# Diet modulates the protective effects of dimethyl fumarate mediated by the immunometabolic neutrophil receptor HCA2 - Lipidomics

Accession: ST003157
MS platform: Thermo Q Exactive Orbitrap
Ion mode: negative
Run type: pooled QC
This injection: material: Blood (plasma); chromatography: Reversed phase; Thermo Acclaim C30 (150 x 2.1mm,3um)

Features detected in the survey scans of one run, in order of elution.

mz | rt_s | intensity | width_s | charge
469.7823 | 18 | 3.9e4 | 8 | -
483.7982 | 18 | 3.6e4 | 8 | -
578.8663 | 73 | 4.6e5 | 5 | -
1621.7969 | 73 | 2.8e5 | 10 | 1
588.8951 | 73 | 2.6e5 | 4 | -
1533.7473 | 73 | 2.4e5 | 10 | -
1519.8194 | 74 | 6.3e5 | 13 | 1
500.8508 | 74 | 6.2e5 | 10 | -
510.8788 | 74 | 6.0e5 | 5 | -
584.8121 | 74 | 5.6e5 | 10 | -
1431.7674 | 74 | 5.0e5 | 13 | -
1387.7419 | 74 | 5.0e5 | 13 | 1
1475.7936 | 74 | 4.7e5 | 13 | 1
1563.8453 | 74 | 4.7e5 | 10 | -
568.8378 | 74 | 4.6e5 | 8 | -
516.8242 | 74 | 4.1e5 | 10 | -
594.8403 | 74 | 3.7e5 | 8 | -
526.8527 | 74 | 3.6e5 | 8 | -
652.7986 | 74 | 3.4e5 | 10 | -
1565.8449 | 74 | 3.1e5 | 10 | -
1433.7707 | 74 | 3.1e5 | 13 | -
1652.9013 | 74 | 2.8e5 | 11 | 1
1344.7182 | 74 | 2.7e5 | 13 | 1
1695.9240 | 74 | 2.5e5 | 13 | 1
1489.7232 | 74 | 2.5e5 | 10 | -
442.8917 | 74 | 2.2e5 | 8 | -
1301.6913 | 74 | 2.1e5 | 11 | -
1212.6423 | 74 | 1.9e5 | 13 | -
359.1184 | 74 | 1.9e5 | 8 | -
1257.6656 | 74 | 1.9e5 | 9 | -
592.8818 | 74 | 1.9e5 | 8 | -
582.8532 | 74 | 1.7e5 | 8 | -
540.8684 | 74 | 1.2e5 | 7 | -
1784.9726 | 74 | 1.2e5 | 12 | -
488.7363 | 77 | 4.1e5 | 9 | -
395.0957 | 79 | 4.3e5 | 13 | -
333.0069 | 79 | 2.1e5 | 11 | -
1432.7719 | 82 | 5.1e5 | 11 | -
1389.7433 | 82 | 3.8e5 | 11 | -
321.0432 | 82 | 3.7e5 | 20 | -
335.0472 | 84 | 7.6e5 | 13 | -
357.0286 | 84 | 6.6e5 | 11 | -
393.2545 | 84 | 3.9e5 | 13 | -
351.0213 | 84 | 3.4e5 | 15 | -
366.9856 | 84 | 2.8e5 | 13 | -
373.0028 | 84 | 2.8e5 | 21 | -
316.0422 | 84 | 2.3e5 | 13 | -
434.9731 | 84 | 1.4e5 | 13 | -
582.2719 | 87 | 8.3e5 | 13 | -
347.0027 | 87 | 4.7e5 | 22 | -
496.2740 | 87 | 4.5e5 | 15 | -
361.2017 | 87 | 2.7e5 | 8 | -
291.0662 | 87 | 1.9e5 | 11 | -
279.1269 | 90 | 2.6e5 | 10 | -
348.9990 | 90 | 2.3e5 | 15 | -
345.9994 | 90 | 2.2e5 | 40 | -
273.0727 | 90 | 2.1e5 | 18 | -
621.1214 | 90 | 1.9e5 | 14 | -
298.0094 | 90 | 1.0e5 | 19 | -
439.2466 | 92 | 7.0e5 | 14 | -
315.1270 | 92 | 5.3e5 | 14 | -
331.1913 | 92 | 3.2e5 | 8 | -
449.2753 | 92 | 3.2e5 | 12 | -
649.1203 | 92 | 2.1e5 | 20 | -
345.2068 | 92 | 1.9e5 | 7 | -
725.0226 | 92 | 1.5e5 | 20 | -
403.2698 | 92 | 1.3e5 | 8 | -
300.0047 | 94 | 8.1e5 | 40 | -
283.1548 | 94 | 3.9e5 | 18 | 1
497.1671 | 94 | 3.0e5 | 14 | 1
665.0877 | 94 | 2.5e5 | 22 | -
674.0345 | 94 | 1.4e5 | 22 | -
627.1381 | 94 | 1.3e5 | 17 | -
401.2538 | 94 | 1.3e5 | 8 | -
671.1017 | 94 | 1.2e5 | 24 | -
327.2174 | 94 | 1.0e5 | 12 | -
325.2020 | 94 | 5.8e4 | 12 | -
365.0232 | 97 | 4.8e5 | 10 | -
405.2643 | 97 | 2.7e5 | 12 | -
367.0202 | 97 | 2.4e5 | 10 | -
556.3257 | 97 | 1.9e5 | 10 | -
747.0071 | 97 | 1.6e5 | 14 | -
1017.1131 | 97 | 1.1e5 | 14 | -
1001.1447 | 97 | 1.0e5 | 8 | -
1039.0950 | 97 | 8.4e4 | 11 | -
341.9991 | 98 | 6.4e5 | 40 | 1
309.0404 | 98 | 2.8e5 | 12 | -
761.3542 | 98 | 1.1e5 | 12 | -
395.2433 | 100 | 4.0e5 | 10 | 1
293.1755 | 100 | 2.0e5 | 19 | -
501.3218 | 100 | 1.9e5 | 13 | -
431.2200 | 100 | 1.8e5 | 10 | 1
680.0494 | 100 | 1.3e5 | 37 | -
681.0563 | 100 | 1.1e5 | 30 | -
693.0837 | 100 | 9.1e4 | 19 | -
346.0552 | 100 | 8.0e4 | 18 | -
255.1600 | 100 | 5.2e4 | 10 | -
499.3080 | 100 | 4.7e4 | 10 | -
311.2226 | 103 | 2.1e5 | 13 | 1
643.1050 | 103 | 1.3e5 | 17 | -
491.3376 | 103 | 1.2e5 | 12 | -
309.1706 | 103 | 9.6e4 | 13 | -
343.9729 | 103 | 7.5e4 | 30 | -
718.0019 | 103 | 7.4e4 | 29 | -
344.0159 | 103 | 6.8e4 | 10 | -
659.0712 | 104 | 1.1e5 | 20 | -
263.1650 | 104 | 1.0e5 | 13 | -
449.3270 | 104 | 6.1e4 | 20 | -
457.2128 | 104 | 4.7e4 | 11 | -
493.1895 | 104 | 4.2e4 | 7 | -
420.2178 | 106 | 2.1e5 | 11 | 1
257.1758 | 106 | 1.5e5 | 12 | -
348.2330 | 106 | 6.9e4 | 10 | -
267.1136 | 106 | 6.2e4 | 9 | -
269.1756 | 106 | 5.5e4 | 15 | -
433.0139 | 106 | 4.4e4 | 21 | -
349.2381 | 107 | 1.6e5 | 11 | -
391.2853 | 107 | 1.1e5 | 15 | -
281.1755 | 107 | 1.0e5 | 16 | -
1025.0512 | 107 | 5.4e4 | 13 | -
1070.0248 | 107 | 5.2e4 | 27 | -
445.2956 | 107 | 4.9e4 | 11 | -
387.2750 | 107 | 4.4e4 | 7 | -
544.3044 | 107 | 3.7e4 | 21 | -
424.2468 | 109 | 4.1e5 | 11 | 1
658.0678 | 109 | 1.4e5 | 36 | -
604.3258 | 109 | 6.0e4 | 11 | -
1048.0402 | 109 | 6.0e4 | 24 | -
396.2152 | 109 | 5.7e4 | 11 | -
528.2942 | 109 | 5.6e4 | 11 | -
329.0386 | 109 | 4.6e4 | 20 | -
471.3110 | 109 | 4.4e4 | 20 | -
368.9846 | 109 | 4.2e4 | 27 | -
584.3572 | 109 | 4.0e4 | 16 | -
583.2562 | 110 | 7.6e4 | 15 | -
485.3268 | 110 | 5.7e4 | 11 | -
478.1979 | 110 | 5.5e4 | 11 | -
729.1118 | 110 | 3.9e4 | 6 | -
313.2381 | 111 | 2.3e5 | 22 | 1
344.0156 | 111 | 5.9e4 | 12 | -
1063.0045 | 111 | 5.4e4 | 25 | -
655.4431 | 113 | 5.7e4 | 23 | -
343.0621 | 113 | 4.4e4 | 10 | -
295.1909 | 115 | 1.3e5 | 13 | -
403.0652 | 115 | 1.1e5 | 12 | -
688.9972 | 115 | 9.3e4 | 47 | -
375.2534 | 115 | 8.1e4 | 10 | -
510.2831 | 115 | 5.9e4 | 12 | -
685.2879 | 115 | 5.7e4 | 18 | -
283.1912 | 117 | 2.5e5 | 12 | 1
277.1806 | 117 | 1.1e5 | 12 | -
350.1252 | 117 | 7.2e4 | 10 | -
724.0143 | 117 | 6.1e4 | 27 | -
687.3179 | 117 | 4.6e4 | 10 | -
315.1365 | 117 | 4.3e4 | 6 | -
305.0310 | 117 | 3.8e4 | 12 | -
710.9791 | 119 | 1.6e5 | 39 | -
377.1062 | 119 | 6.0e4 | 8 | -
377.1614 | 119 | 4.8e4 | 8 | -
1265.9828 | 119 | 3.9e4 | 12 | -
297.1527 | 120 | 4.4e5 | 10 | 1
333.1352 | 120 | 5.2e4 | 8 | -
344.0163 | 120 | 4.2e4 | 14 | -
377.2695 | 122 | 3.5e5 | 11 | 1
457.3322 | 122 | 7.7e4 | 14 | 1
521.0455 | 122 | 4.7e4 | 17 | -
733.9719 | 123 | 3.6e4 | 17 | -
387.0346 | 124 | 3.9e4 | 10 | -
485.0688 | 126 | 2.6e5 | 12 | 1
309.2069 | 127 | 8.6e4 | 21 | -
297.2068 | 127 | 3.6e4 | 18 | -
610.3155 | 129 | 1.1e5 | 9 | 1
550.2942 | 129 | 5.4e4 | 12 | 1
778.9674 | 129 | 5.0e4 | 34 | -
357.2284 | 129 | 3.8e4 | 12 | -
389.2696 | 129 | 3.6e4 | 8 | -
526.2939 | 130 | 3.7e5 | 13 | 1
547.9570 | 130 | 5.3e4 | 37 | -
711.9843 | 130 | 5.1e4 | 33 | -
309.1741 | 132 | 4.8e5 | 11 | 1
315.2538 | 132 | 2.2e5 | 13 | -
326.1875 | 132 | 1.3e5 | 18 | -
483.3115 | 132 | 1.0e5 | 13 | 1
643.2891 | 132 | 8.5e4 | 13 | -
285.2071 | 132 | 8.1e4 | 17 | -
762.5096 | 132 | 5.2e4 | 10 | -
654.3028 | 132 | 4.4e4 | 6 | -
491.3378 | 132 | 3.7e4 | 6 | -
536.2994 | 134 | 1.1e5 | 23 | 1
498.2628 | 134 | 5.3e4 | 10 | -
379.1560 | 134 | 4.4e4 | 8 | -
569.2732 | 134 | 4.4e4 | 9 | -
641.4640 | 136 | 8.2e4 | 12 | -
580.2870 | 138 | 2.9e5 | 12 | 1
311.2224 | 138 | 2.8e5 | 13 | -
687.2767 | 138 | 1.3e5 | 10 | -
648.2749 | 138 | 1.2e5 | 12 | -
630.3029 | 138 | 1.2e5 | 14 | -
474.2624 | 138 | 1.2e5 | 10 | -
761.5060 | 138 | 9.9e4 | 16 | -
